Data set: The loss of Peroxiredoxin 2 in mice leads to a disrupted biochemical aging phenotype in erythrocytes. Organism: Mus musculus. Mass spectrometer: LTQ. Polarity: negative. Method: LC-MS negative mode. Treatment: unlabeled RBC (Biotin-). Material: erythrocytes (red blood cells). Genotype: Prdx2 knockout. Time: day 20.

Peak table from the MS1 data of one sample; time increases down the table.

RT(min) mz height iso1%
4.93 685.9 3.1e3 -
4.93 438.9 2.7e3 -
4.93 518.1 2.5e3 -
4.93 896.0 2.3e3 -
4.93 574.8 2.3e3 -
4.93 464.7 2.3e3 -
4.93 444.5 2.2e3 -
4.93 578.6 1.8e3 -
4.93 251.8 6.7e3 -
4.93 223.1 4.9e3 -
4.93 811.6 4.3e3 -
4.93 786.5 3.8e3 -
4.93 323.4 3.2e3 -
4.93 746.1 3.1e3 -
4.93 502.5 2.8e3 -
4.93 378.1 2.6e3 -
4.93 404.5 2.6e3 -
4.93 477.3 2.5e3 -
4.93 650.4 2.1e3 -
4.93 693.2 1.9e3 -
4.93 511.3 1.6e3 -
4.93 759.6 1.4e3 -
4.94 250.2 1.4e4 -
4.94 376.2 1.0e4 -
4.94 266.3 6.0e3 -
4.94 309.7 4.5e3 -
4.94 370.7 3.2e3 -
4.94 871.3 3.1e3 -
4.94 428.1 2.0e3 -
4.94 441.5 1.9e3 -
4.94 555.1 1.8e3 -
4.94 389.5 1.8e3 -
4.94 378.4 1.7e3 -
4.94 457.6 1.6e3 -
4.95 265.1 4.7e3 -
4.95 233.1 3.7e3 -
4.95 216.3 2.6e3 -
4.95 374.1 2.6e3 -
4.95 308.8 2.4e3 -
4.95 848.2 2.0e3 66
4.95 409.5 1.9e3 -
4.95 393.8 1.5e3 -
4.95 443.4 1.5e3 -
4.95 591.5 1.4e3 -
4.95 315.2 3.5e3 -
4.95 435.4 2.4e3 -
4.95 429.4 2.1e3 -
4.95 419.5 2.0e3 -
4.95 388.7 1.7e3 -
4.95 586.2 1.5e3 -
4.96 360.2 7.6e3 -
4.96 300.8 4.5e3 -
4.96 346.8 4.5e3 -
4.96 361.2 4.0e3 -
4.96 345.1 2.6e3 -
4.96 405.6 2.1e3 -
4.96 246.1 1.9e3 -
4.96 291.3 1.3e3 -
4.96 464.2 1.3e3 -
4.97 556.2 3.0e3 -
4.97 450.9 2.0e3 -
4.97 324.3 2.0e3 -
4.97 423.6 1.9e3 -
4.97 494.4 1.4e3 -
4.97 460.2 1.3e3 -
4.97 480.2 5.1e3 -
4.97 845.6 3.0e3 -
4.97 632.2 1.4e3 -
4.97 426.7 1.4e3 -
4.97 472.6 1.3e3 -
4.98 456.3 5.8e3 -
4.98 374.7 3.6e3 -
4.98 329.7 3.2e3 -
4.98 140.3 3.1e3 -
4.98 286.8 2.9e3 -
4.98 440.3 2.9e3 -
4.98 392.4 2.7e3 -
4.98 508.3 2.4e3 -
4.98 280.3 2.4e3 -
4.98 290.1 2.0e3 -
4.98 667.1 1.9e3 -
4.98 426.3 1.4e3 -
4.99 368.3 2.0e3 -
4.99 394.1 1.9e3 -
4.99 461.1 1.7e3 -
4.99 322.1 1.7e3 -
4.99 504.7 1.6e3 -
4.99 349.2 1.3e3 -
5.00 399.2 6.4e3 -
5.00 362.3 3.2e3 -
5.00 366.6 2.8e3 -
5.00 412.5 2.5e3 -
5.00 292.3 2.5e3 -
5.00 160.4 2.5e3 -
5.00 860.2 2.3e3 86
5.00 525.4 1.8e3 -
5.00 885.5 1.6e3 -
5.00 518.5 1.5e3 -
5.00 493.4 1.4e3 -
5.00 249.2 3.4e3 -
5.00 659.1 3.1e3 -
5.00 438.4 2.2e3 -
5.00 501.7 1.8e3 -
5.00 526.1 1.7e3 -
5.00 831.5 1.6e3 -
5.00 560.7 1.5e3 -
5.01 449.2 5.0e3 -
5.01 450.2 2.9e3 -
5.01 389.1 2.7e3 -
5.01 434.6 1.7e3 -
5.01 510.7 1.6e3 -
5.01 477.8 1.6e3 -
5.01 700.3 1.6e3 -
5.02 504.2 1.0e4 20
5.02 266.4 1.0e4 -
5.02 474.0 6.8e3 -
5.02 338.5 6.2e3 -
5.02 372.4 4.3e3 -
5.02 390.1 2.1e3 -
5.02 443.1 2.0e3 -
5.02 488.4 1.4e3 -
5.02 434.0 1.4e3 -
5.03 390.9 2.0e3 -
5.03 669.5 1.8e3 -
5.03 512.2 1.6e3 -
5.03 500.9 1.3e3 -
5.03 325.2 8.6e3 -
5.03 302.4 3.1e3 -
5.03 370.3 2.5e3 -
5.03 539.2 1.5e3 -
5.04 312.5 5.8e3 -
5.04 248.1 4.9e3 -
5.04 350.5 2.9e3 -
5.04 247.0 2.4e3 -
5.04 336.5 2.1e3 -
5.04 499.4 1.6e3 -
5.04 694.0 1.5e3 -
5.05 440.7 3.5e3 -
5.05 862.6 2.0e3 -
5.05 466.4 1.7e3 -
5.05 470.3 1.5e3 -
5.05 858.4 1.5e3 -
5.05 833.3 1.3e3 -
5.06 174.4 4.9e3 -
5.06 392.9 2.9e3 -
5.06 444.3 2.5e3 -
5.06 421.2 2.5e3 -
5.06 861.9 1.9e3 -
5.06 871.2 1.8e3 -
5.06 860.7 1.8e3 -
5.06 260.4 1.7e3 -
5.06 479.7 1.6e3 -
5.06 498.5 1.5e3 -
5.06 368.8 1.4e3 -
5.06 410.2 1.4e3 -
5.06 407.3 1.2e4 38
5.06 758.3 5.5e3 39
5.06 395.0 4.2e3 -
5.06 386.9 3.7e3 -
5.06 359.1 2.8e3 -
5.06 684.3 2.1e3 -
5.06 368.1 1.7e3 -
5.06 460.3 1.6e3 -
5.06 492.2 1.4e3 -
5.06 483.0 1.4e3 -
5.07 298.4 1.0e4 -
5.07 413.9 6.1e3 -
5.07 387.3 4.6e3 -
5.07 402.7 3.6e3 -
5.07 419.3 2.5e3 -
5.07 420.2 2.5e3 -
5.07 442.7 1.7e3 -
5.07 445.6 1.6e3 -
5.07 557.3 1.5e3 -
5.08 449.2 6.0e3 -
5.08 221.2 4.2e3 -
5.08 428.7 3.6e3 -
5.08 429.5 3.5e3 -
5.08 427.9 3.0e3 -
5.08 391.6 2.5e3 -
5.08 648.3 1.9e3 -
5.08 509.0 1.9e3 -
5.08 494.3 1.8e3 -
5.08 649.3 1.8e3 59
5.08 776.4 1.6e3 -
5.08 498.2 1.5e3 -
5.08 685.4 1.5e3 -
5.08 546.5 1.4e3 -
5.08 310.5 3.5e3 -
5.08 454.1 3.4e3 -
5.08 714.1 2.7e3 -
5.08 400.2 2.6e3 -
5.08 406.9 2.4e3 -
5.08 507.0 2.3e3 -
5.08 830.7 1.5e3 -
5.08 561.7 1.5e3 -
5.08 487.2 1.4e3 -
5.08 615.3 1.4e3 -
5.09 111.2 5.9e3 -
5.09 417.3 5.7e3 -
5.09 398.8 4.4e3 -
5.09 400.0 4.2e3 -
5.09 384.7 3.5e3 -
5.09 374.6 3.0e3 -
5.09 431.1 2.1e3 -
5.09 471.3 1.9e3 -
5.09 500.6 1.6e3 -
5.10 266.4 1.4e4 -
5.10 274.0 1.2e4 -
5.10 275.0 6.0e3 -
5.10 351.0 4.6e3 -
5.10 857.7 3.9e3 -
5.10 322.5 3.0e3 -
5.10 405.1 2.8e3 -
5.10 289.2 2.6e3 -
5.10 516.4 2.5e3 -
5.10 457.2 2.4e3 -
5.10 512.4 2.3e3 -
5.10 821.2 2.0e3 79
5.10 454.8 1.8e3 -
5.10 521.1 1.5e3 -
5.11 206.3 1.5e4 -
5.11 376.4 7.8e3 -
5.11 372.9 5.2e3 -
5.11 715.4 2.4e3 -
5.11 436.2 1.5e3 -
5.11 698.1 1.3e3 -
5.11 344.2 1.5e4 -
5.11 728.2 1.2e4 33
5.11 337.3 1.0e4 -
5.11 205.2 5.8e3 -
5.11 418.4 4.5e3 -
5.11 348.8 4.5e3 -
5.11 750.3 2.9e3 -
5.11 323.4 2.1e3 -
5.11 465.3 2.0e3 -
5.11 459.8 1.7e3 -
5.11 622.3 1.6e3 -
5.12 335.2 1.5e4 -
5.12 360.8 6.2e3 -
5.12 409.5 4.7e3 -
5.12 247.1 3.7e3 -
5.12 524.5 3.4e3 -
5.12 576.3 2.4e3 -
5.12 442.3 2.3e3 -
5.12 511.5 1.7e3 -
5.12 723.5 1.4e3 -
5.12 805.8 1.3e3 -
5.13 268.5 6.4e3 -
5.13 734.2 4.0e3 -
5.13 646.6 2.1e3 -
5.13 462.8 2.0e3 -
5.13 884.3 1.9e3 -
5.13 594.1 1.8e3 -
5.13 607.8 1.7e3 -
5.13 686.3 1.7e3 -
5.13 600.3 1.6e3 -
5.13 528.3 1.4e3 -
5.13 357.1 1.4e4 -
5.13 412.8 6.6e3 -
5.13 358.1 5.6e3 -
5.13 478.2 2.4e3 -
5.13 395.6 2.3e3 -
5.13 540.4 1.8e3 -
5.14 142.3 3.4e3 -
5.14 222.2 3.2e3 -
5.14 513.4 1.6e3 -
5.14 872.3 1.5e3 87
5.15 847.2 8.9e3 -
5.15 362.2 8.2e3 -
5.15 372.5 5.4e3 -
5.15 712.3 4.9e3 -
5.15 777.6 4.3e3 -
5.15 818.3 1.9e3 -
5.15 541.5 1.8e3 -
5.15 786.3 1.5e3 -
5.15 389.5 1.1e4 -
5.15 390.1 7.4e3 -
5.15 375.4 5.8e3 -
5.15 391.1 4.5e3 -
5.15 394.6 4.3e3 -
5.15 396.5 2.6e3 -
5.15 532.0 1.9e3 -
5.15 479.1 1.6e3 -
5.16 325.3 1.1e4 -
5.16 862.0 2.8e3 -
5.16 398.5 2.7e3 -
5.16 857.3 2.5e3 -
5.16 833.5 2.3e3 -
5.16 564.4 1.7e3 -
5.16 466.8 1.6e3 -
5.17 432.2 7.4e3 -
5.17 304.2 3.3e3 -
5.17 735.3 2.6e3 -
5.17 572.2 2.3e3 -
5.17 702.4 2.0e3 -
5.17 593.6 1.9e3 -
5.17 808.6 1.8e3 -
5.17 525.4 1.4e3 -
5.17 522.1 1.3e3 -
5.17 726.3 1.5e4 60
5.17 378.0 1.5e4 -
5.17 291.3 1.3e4 -
5.17 265.3 1.2e4 -
5.17 379.3 7.9e3 -
5.17 656.2 6.9e3 54
5.17 264.3 6.8e3 -
5.17 230.2 6.7e3 -
5.17 424.2 6.6e3 -
5.17 490.3 4.0e3 -
5.17 763.7 3.9e3 -
5.17 583.3 1.7e3 -
5.17 732.2 1.7e3 -
5.17 528.4 1.4e3 -
5.18 756.3 1.1e4 -
5.18 401.0 9.7e3 -
5.18 380.2 5.7e3 -
5.18 488.5 4.2e3 -
5.18 431.1 3.5e3 -
5.18 428.8 2.8e3 -
5.18 420.2 2.2e3 -
5.18 749.5 1.6e3 -
5.18 553.5 1.5e3 -
5.19 474.7 8.7e3 -
5.19 430.2 6.7e3 -
5.19 373.9 5.0e3 -
5.19 491.2 4.2e3 -
5.19 288.2 3.8e3 -
5.19 458.5 3.4e3 -
5.19 482.8 3.2e3 -
5.19 486.4 2.5e3 -
5.19 492.0 2.5e3 -
5.19 774.1 2.3e3 -
5.19 567.5 1.9e3 -
5.19 659.3 1.6e3 -
5.19 507.3 1.5e3 -
5.20 356.4 7.3e3 -
5.20 457.4 5.7e3 -
5.20 574.7 2.5e3 -
5.20 658.5 2.3e3 -
5.20 481.9 2.3e3 -
5.20 929.1 1.9e3 -
5.20 869.5 1.7e3 -
5.20 223.3 9.2e3 -
5.20 462.4 6.3e3 -
5.20 340.3 5.7e3 -
5.20 461.3 5.3e3 -
5.20 247.2 4.9e3 -
5.20 460.4 4.9e3 -
5.20 513.1 3.2e3 46
5.20 480.3 2.4e3 -
5.20 730.3 1.6e3 -
5.21 221.3 1.0e4 -
5.21 362.4 5.4e3 -
5.21 414.2 5.0e3 -
5.21 160.1 4.9e3 -
5.21 746.4 4.8e3 55
5.21 519.1 3.8e3 -
5.21 260.1 2.2e3 -
5.21 873.4 2.1e3 -
5.21 606.5 1.9e3 -
5.21 604.4 1.5e3 -
5.21 779.1 1.4e3 -
5.22 424.8 1.5e4 -
5.22 448.4 1.2e4 -
5.22 808.1 8.3e3 -
5.22 245.1 8.1e3 -
5.22 678.0 6.1e3 -
5.22 246.1 3.7e3 -
5.22 224.2 3.6e3 -
5.22 452.4 3.4e3 -
5.22 455.2 2.7e3 -
5.22 899.3 2.1e3 -
5.22 885.3 2.1e3 -
5.22 806.5 2.0e3 -
5.22 876.2 1.5e3 -
5.22 138.2 8.7e3 -
5.22 489.6 7.5e3 -
5.22 857.5 5.2e3 -
5.22 110.2 2.2e3 -
5.22 685.7 1.5e3 -
5.23 235.2 1.3e4 -
5.23 360.2 9.8e3 -
5.23 478.2 9.3e3 -
5.23 314.3 8.3e3 -
5.23 477.3 7.7e3 -
5.23 644.2 7.6e3 -
5.23 393.5 7.6e3 -
5.23 414.6 7.3e3 -
5.23 848.2 4.2e3 53
5.23 240.2 4.1e3 -
5.23 584.4 2.0e3 -
5.24 284.3 1.3e4 -
5.24 400.3 1.3e4 -
5.24 369.3 8.0e3 -
5.24 438.2 7.0e3 -
5.24 374.1 4.7e3 -
5.24 834.2 4.2e3 -
5.24 419.4 3.7e3 -
5.24 555.4 3.1e3 -
